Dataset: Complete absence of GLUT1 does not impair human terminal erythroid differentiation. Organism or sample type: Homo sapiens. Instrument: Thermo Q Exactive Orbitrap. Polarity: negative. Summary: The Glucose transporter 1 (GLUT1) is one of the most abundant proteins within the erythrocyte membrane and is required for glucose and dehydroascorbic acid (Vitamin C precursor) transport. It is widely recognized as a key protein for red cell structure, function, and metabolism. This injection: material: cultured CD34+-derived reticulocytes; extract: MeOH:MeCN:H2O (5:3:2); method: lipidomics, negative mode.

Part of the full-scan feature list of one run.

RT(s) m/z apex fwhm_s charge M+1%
157 691.3983 2.1e6 3 1 43
157 815.4045 7.6e5 3 1 63
157 715.4432 6.2e5 3 1 46
157 306.1346 5.0e5 3 1 17
157 677.4030 3.4e5 3 1 42
157 695.3123 3.4e5 3 - -
157 301.2172 2.9e5 4 1 19
157 701.4271 2.8e5 3 1 44
158 480.3095 2.7e6 3 1 24
158 507.3477 1.4e6 3 1 22
158 267.2329 1.2e6 4 1 17
158 329.2486 6.0e5 4 1 25
158 671.4166 2.3e5 3 1 44
159 481.3323 4.4e5 4 1 33
159 250.1447 3.5e5 5 1 17
159 768.5036 2.1e5 2 - -
160 305.2483 1.2e6 3 1 23
160 223.0278 1.1e6 4 - -
160 892.5913 2.5e5 6 - -
160 846.5505 2.4e5 6 1 53
160 313.0784 2.3e5 4 - -
160 239.0231 2.2e5 2 - -
161 255.2325 6.6e8 3 1 18
161 337.2359 6.7e6 3 1 20
161 533.4547 3.9e6 3 - -
161 158.9744 1.9e6 23 - -
161 270.1683 1.8e6 3 - -
161 389.2906 1.3e6 3 1 21
161 585.5287 9.6e5 3 1 35
161 340.2101 9.0e5 3 1 17
161 239.0592 6.0e5 4 - -
161 353.2098 5.8e5 3 - -
161 355.1581 4.4e5 3 - -
161 432.1920 3.6e5 3 - -
161 426.3591 2.9e5 3 - -
161 397.2438 2.5e5 3 - -
161 361.2472 2.5e5 3 - -
161 566.3825 2.3e5 3 1 36
161 323.2205 2.0e5 4 - -
161 669.4582 2.0e5 3 - -
162 568.3985 4.5e5 3 - -
162 431.1944 2.8e5 4 - -
162 596.3936 2.6e5 4 1 34
162 591.3898 2.5e5 3 - -
162 355.2854 2.3e5 4 - -
162 198.9035 2.1e5 17 - -
162 413.2217 2.0e5 3 - -
162 166.0864 1.7e5 131 - -
163 465.3040 6.4e6 3 - -
163 244.8969 3.4e5 19 - -
163 936.6187 2.2e5 7 1 56
163 736.4773 2.1e5 4 1 52
164 464.3144 1.5e6 3 - -
164 141.0157 5.0e5 30 - -
164 466.3303 2.6e5 2 1 25
164 505.3358 1.9e5 2 - -
164 281.2484 3.5e7 3 1 19
164 363.2517 4.7e5 3 1 21
165 331.2643 1.6e6 2 1 23
165 479.3200 2.8e5 2 1 30
165 711.4480 2.4e5 2 1 40
166 894.6084 1.8e6 3 1 52
166 479.3743 5.6e5 2 1 33
166 303.2330 2.3e5 3 1 23
167 652.4201 2.8e5 2 1 35
167 269.2486 5.4e6 3 1 19
167 369.3010 4.7e5 3 1 27
167 576.3674 3.8e5 3 1 31
168 307.2644 3.5e5 4 1 22
168 242.1760 3.5e5 2 1 14
168 415.3219 1.8e5 3 1 31
169 848.5664 1.2e6 4 1 50
169 493.3360 2.4e5 3 1 31
170 313.0787 2.4e5 4 - -
170 874.5822 4.6e5 5 1 54
170 381.2289 2.4e5 2 1 21
171 367.2643 2.8e5 2 1 23
171 158.9745 1.6e6 3 - -
171 846.5510 4.6e5 4 1 48
171 295.2643 1.9e5 4 1 20
171 477.3584 3.3e5 3 1 31
172 395.2439 2.2e5 3 1 25
173 158.9744 2.0e6 24 1 4
173 417.3222 1.9e6 3 1 23
173 859.5369 9.9e5 3 1 55
173 146.9648 7.6e5 14 - -
173 922.5330 5.6e5 2 1 56
173 333.2798 3.3e5 3 - -
173 680.4511 3.7e5 4 1 37
173 590.3827 3.0e5 3 - -
173 159.9745 3.0e5 43 1 9
173 918.6085 2.4e5 6 1 42
173 217.8777 1.9e5 20 - -
173 862.5821 1.9e5 8 1 53
174 283.2640 2.3e8 3 1 20
174 365.2670 3.5e6 3 1 23
174 567.5355 2.1e6 2 1 29
174 589.5175 1.7e6 2 1 44
174 243.8991 1.7e6 26 - -
174 613.5596 1.0e6 3 1 47
174 201.9270 9.8e5 3 - -
174 368.2415 7.7e5 3 1 18
174 641.5724 7.3e5 2 1 42
174 283.7614 7.2e5 2 - -
174 282.7643 4.3e5 2 - -
174 383.3167 2.9e5 6 - -
174 381.2407 2.6e5 3 - -
174 209.9485 2.6e5 18 1 17
174 190.8585 2.2e5 5 - -
174 383.1893 2.1e5 2 - -
174 459.2261 1.9e5 3 - -
174 200.1321 1.9e5 3 - -
174 454.3902 1.9e5 3 - -
174 351.2513 1.9e5 3 - -
174 341.2232 1.8e5 2 - -
174 460.2245 1.7e5 3 - -
174 463.3455 1.6e5 2 - -
175 245.8946 6.6e5 27 - -
175 1010.5848 1.8e5 5 - -
175 573.4160 2.0e5 2 1 34
175 877.5455 1.9e5 3 1 62
176 826.5247 3.2e5 8 1 56
176 309.2798 4.9e5 4 1 19
177 876.5974 2.7e6 5 1 53
177 901.5456 7.3e5 6 1 56
178 187.0968 8.1e5 3 1 11
178 947.5898 2.3e5 3 1 54
178 165.0399 4.4e5 3 - -
178 831.5595 3.5e5 5 - -
178 149.0084 2.4e5 3 - -
178 931.5944 2.1e5 4 1 68
179 655.4219 2.1e6 3 1 45
179 994.5903 7.9e5 3 1 64
179 397.3322 5.7e5 3 1 29
179 571.4370 3.4e5 3 1 44
179 1091.5775 2.9e5 3 1 75
179 694.4669 2.7e5 3 1 41
180 832.5714 1.8e6 5 1 48
180 297.2799 6.1e5 4 1 20
180 874.5821 5.9e5 5 1 48
180 390.3126 3.4e5 28 - -
180 705.5193 2.5e5 2 1 43
181 929.5800 2.4e5 2 1 65
181 830.5560 7.2e5 5 - -
181 730.5034 4.1e5 3 1 38
181 992.5749 1.7e5 2 1 59
182 858.5865 3.7e5 9 1 49
183 708.4827 9.2e5 3 1 42
183 830.4983 5.7e5 2 1 54
183 571.4371 3.6e5 2 1 39
183 987.6209 3.6e5 2 1 67
183 731.5352 2.9e5 3 1 37
184 806.4988 3.3e5 6 1 57
184 411.3481 2.5e5 5 1 27
184 856.5713 5.6e5 3 1 51
184 913.5841 5.4e5 3 1 59
184 843.5189 2.0e5 4 1 56
185 819.5189 4.6e5 4 1 56
185 769.5027 3.0e5 3 1 49
185 714.5084 1.7e5 4 1 48
185 311.2956 3.7e6 3 1 22
185 860.6025 8.8e5 5 1 47
186 915.5993 9.2e6 3 1 60
186 978.5948 2.7e6 3 1 63
186 951.5762 7.9e5 3 1 61
186 857.5187 7.9e5 3 1 66
186 975.6207 7.2e5 3 1 63
186 754.5032 6.4e5 3 1 48
186 832.5138 6.1e5 4 - -
186 239.0593 5.5e5 3 - -
186 771.5185 4.6e5 7 - -
186 795.5187 4.1e5 5 - -
186 999.6319 3.4e5 3 1 64
186 1075.5818 3.2e5 3 1 71
186 762.5084 2.7e5 6 1 45
186 740.5230 2.4e5 5 1 45
186 778.5031 1.8e5 9 1 37
187 782.4981 8.7e5 4 1 46
187 833.5176 5.2e5 4 - -
187 845.5347 4.1e5 4 1 53
187 780.5188 2.0e5 13 1 49
187 337.3113 1.8e5 3 - -
188 499.3793 9.7e5 3 1 35
188 883.5347 8.1e5 4 1 52
188 821.5342 5.7e5 6 1 55
188 425.3637 4.3e5 4 1 30
188 830.4961 2.6e5 4 1 51
188 745.5033 2.1e5 3 1 47
188 507.4781 1.8e5 4 1 32
189 808.5137 7.6e6 4 1 49
189 733.5505 5.5e6 3 1 44
189 784.5135 5.3e5 5 1 44
189 659.5119 3.4e5 3 1 42
189 871.5495 2.7e5 5 1 58
189 564.3443 1.3e6 3 1 39
189 738.5080 6.1e5 7 1 45
189 736.5244 3.8e5 3 1 48
189 772.5207 2.6e5 7 - -
190 796.5139 1.4e6 3 1 42
190 847.5502 2.5e5 5 1 54
